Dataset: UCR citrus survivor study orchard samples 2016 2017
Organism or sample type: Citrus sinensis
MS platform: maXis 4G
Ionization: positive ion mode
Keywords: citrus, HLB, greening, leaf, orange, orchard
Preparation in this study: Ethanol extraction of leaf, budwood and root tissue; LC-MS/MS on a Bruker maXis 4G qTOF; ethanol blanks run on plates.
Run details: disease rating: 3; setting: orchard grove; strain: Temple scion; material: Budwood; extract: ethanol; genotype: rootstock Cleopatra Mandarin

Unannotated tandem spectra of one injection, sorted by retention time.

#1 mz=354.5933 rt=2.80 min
m/z = 85.025; height = 103
m/z = 153.015; height = 180
m/z = 158.995; height = 157
m/z = 177.057; height = 252
m/z = 179.034; height = 172
m/z = 189.005; height = 97
m/z = 195.032; height = 109
m/z = 201.006; height = 94
m/z = 208.023; height = 92
m/z = 219.017; height = 249
m/z = 237.022; height = 180
m/z = 273.029; height = 117
m/z = 286.042; height = 106
m/z = 303.087; height = 338
m/z = 311.047; height = 103
m/z = 317.061; height = 106
m/z = 325.068; height = 409
m/z = 328.296; height = 115
m/z = 334.077; height = 870
m/z = 342.084; height = 112
m/z = 343.083; height = 999
m/z = 350.156; height = 100

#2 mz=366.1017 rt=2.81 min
m/z = 147.044; height = 55
m/z = 153.017; height = 251
m/z = 161.010; height = 69
m/z = 170.998; height = 43
m/z = 175.038; height = 112
m/z = 177.055; height = 135
m/z = 203.018; height = 79
m/z = 207.064; height = 314
m/z = 219.020; height = 99
m/z = 237.026; height = 141
m/z = 261.054; height = 92
m/z = 301.069; height = 164
m/z = 303.086; height = 608
m/z = 304.090; height = 121
m/z = 325.073; height = 476
m/z = 326.077; height = 40
m/z = 334.079; height = 646
m/z = 335.086; height = 50
m/z = 343.086; height = 999
m/z = 344.088; height = 91
m/z = 351.105; height = 43
m/z = 359.043; height = 57

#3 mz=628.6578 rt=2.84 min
m/z = 207.063; height = 36
m/z = 286.046; height = 157
m/z = 301.068; height = 999
m/z = 302.074; height = 213
m/z = 303.082; height = 140
m/z = 304.087; height = 43
m/z = 305.246; height = 45
m/z = 317.063; height = 39
m/z = 323.052; height = 42
m/z = 331.096; height = 38
m/z = 357.030; height = 71
m/z = 359.277; height = 46
m/z = 375.039; height = 204
m/z = 393.048; height = 179
m/z = 394.048; height = 86
m/z = 417.047; height = 40
m/z = 463.121; height = 130
m/z = 464.126; height = 61
m/z = 465.137; height = 57
m/z = 501.068; height = 36
m/z = 609.177; height = 145
m/z = 628.655; height = 148

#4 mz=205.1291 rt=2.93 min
m/z = 95.084; height = 51
m/z = 119.045; height = 92
m/z = 130.042; height = 44
m/z = 147.043; height = 164
m/z = 152.022; height = 76
m/z = 158.059; height = 187
m/z = 164.201; height = 82
m/z = 166.822; height = 35
m/z = 175.036; height = 183
m/z = 176.012; height = 70
m/z = 178.126; height = 98
m/z = 178.991; height = 54
m/z = 186.970; height = 54
m/z = 187.110; height = 92
m/z = 201.056; height = 95
m/z = 205.127; height = 999

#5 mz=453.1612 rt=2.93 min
m/z = 147.073; height = 109
m/z = 159.093; height = 126
m/z = 167.142; height = 123
m/z = 173.070; height = 171
m/z = 177.057; height = 213
m/z = 191.062; height = 149
m/z = 191.081; height = 342
m/z = 202.080; height = 182
m/z = 216.076; height = 182
m/z = 245.101; height = 129
m/z = 259.129; height = 109
m/z = 265.118; height = 199
m/z = 273.065; height = 171
m/z = 279.086; height = 107
m/z = 288.087; height = 300
m/z = 307.128; height = 132
m/z = 342.132; height = 115
m/z = 349.129; height = 334
m/z = 405.135; height = 149
m/z = 436.138; height = 999
m/z = 437.138; height = 118
m/z = 453.162; height = 118

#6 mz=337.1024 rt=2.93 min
m/z = 119.086; height = 113
m/z = 121.065; height = 76
m/z = 123.119; height = 70
m/z = 128.960; height = 54
m/z = 149.095; height = 50
m/z = 159.049; height = 59
m/z = 177.049; height = 52
m/z = 191.028; height = 56
m/z = 210.096; height = 78
m/z = 269.044; height = 70
m/z = 277.121; height = 70
m/z = 287.044; height = 117
m/z = 298.071; height = 59
m/z = 316.119; height = 74
m/z = 318.102; height = 63
m/z = 321.168; height = 52
m/z = 324.094; height = 72
m/z = 327.105; height = 59
m/z = 328.159; height = 76
m/z = 330.665; height = 70
m/z = 335.205; height = 59
m/z = 337.101; height = 999

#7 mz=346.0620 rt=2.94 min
m/z = 121.062; height = 127
m/z = 127.000; height = 127
m/z = 137.059; height = 117
m/z = 143.000; height = 122
m/z = 149.056; height = 204
m/z = 151.026; height = 106
m/z = 159.117; height = 143
m/z = 205.124; height = 318
m/z = 207.070; height = 103
m/z = 219.020; height = 246
m/z = 223.131; height = 403
m/z = 245.106; height = 125
m/z = 279.043; height = 111
m/z = 289.035; height = 193
m/z = 297.096; height = 159
m/z = 303.051; height = 109
m/z = 324.067; height = 114
m/z = 325.083; height = 111
m/z = 332.051; height = 249
m/z = 333.062; height = 125
m/z = 344.076; height = 117
m/z = 346.064; height = 999

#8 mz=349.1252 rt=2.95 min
m/z = 94.064; height = 72
m/z = 123.113; height = 68
m/z = 136.074; height = 61
m/z = 164.069; height = 156
m/z = 182.081; height = 93
m/z = 193.041; height = 55
m/z = 224.987; height = 63
m/z = 239.115; height = 55
m/z = 244.993; height = 53
m/z = 245.058; height = 63
m/z = 245.114; height = 274
m/z = 246.133; height = 70
m/z = 254.996; height = 67
m/z = 325.066; height = 67
m/z = 327.070; height = 55
m/z = 328.067; height = 67
m/z = 332.048; height = 93
m/z = 333.055; height = 63
m/z = 339.141; height = 61
m/z = 340.116; height = 65
m/z = 347.078; height = 173
m/z = 349.125; height = 999

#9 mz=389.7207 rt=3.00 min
m/z = 86.095; height = 202
m/z = 178.079; height = 60
m/z = 207.065; height = 64
m/z = 219.099; height = 84
m/z = 251.066; height = 60
m/z = 297.074; height = 58
m/z = 303.087; height = 109
m/z = 307.058; height = 58
m/z = 312.123; height = 69
m/z = 336.918; height = 100
m/z = 338.819; height = 62
m/z = 340.210; height = 62
m/z = 340.703; height = 102
m/z = 356.172; height = 84
m/z = 357.665; height = 60
m/z = 367.081; height = 60
m/z = 368.091; height = 67
m/z = 375.723; height = 84
m/z = 377.089; height = 84
m/z = 381.717; height = 69
m/z = 387.195; height = 140
m/z = 389.720; height = 999

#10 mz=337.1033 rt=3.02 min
m/z = 91.049; height = 53
m/z = 139.112; height = 59
m/z = 145.031; height = 70
m/z = 155.031; height = 63
m/z = 172.992; height = 80
m/z = 177.062; height = 150
m/z = 178.048; height = 59
m/z = 180.074; height = 57
m/z = 180.094; height = 59
m/z = 189.182; height = 70
m/z = 202.042; height = 80
m/z = 207.075; height = 68
m/z = 219.168; height = 59
m/z = 237.130; height = 78
m/z = 260.085; height = 63
m/z = 261.073; height = 61
m/z = 281.091; height = 53
m/z = 318.036; height = 72
m/z = 328.077; height = 53
m/z = 334.107; height = 106
m/z = 335.123; height = 146
m/z = 337.102; height = 999

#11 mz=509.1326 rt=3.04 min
m/z = 85.027; height = 101
m/z = 119.048; height = 109
m/z = 127.037; height = 73
m/z = 145.028; height = 97
m/z = 147.047; height = 74
m/z = 165.087; height = 203
m/z = 177.054; height = 74
m/z = 191.079; height = 200
m/z = 207.062; height = 452
m/z = 208.065; height = 65
m/z = 268.133; height = 68
m/z = 289.058; height = 69
m/z = 289.122; height = 81
m/z = 307.124; height = 127
m/z = 369.111; height = 88
m/z = 377.050; height = 170
m/z = 395.060; height = 159
m/z = 451.177; height = 105
m/z = 494.174; height = 999
m/z = 495.170; height = 173
m/z = 503.094; height = 70
m/z = 509.134; height = 979

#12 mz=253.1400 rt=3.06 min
m/z = 116.980; height = 337
m/z = 123.041; height = 999
m/z = 124.041; height = 337
m/z = 130.048; height = 284
m/z = 156.033; height = 378
m/z = 195.106; height = 189
m/z = 203.051; height = 337
m/z = 213.071; height = 149
m/z = 214.044; height = 392
m/z = 222.069; height = 337
m/z = 225.060; height = 284
m/z = 233.076; height = 270
m/z = 234.919; height = 229
m/z = 234.945; height = 351
m/z = 241.076; height = 432
m/z = 241.132; height = 243
m/z = 246.972; height = 229
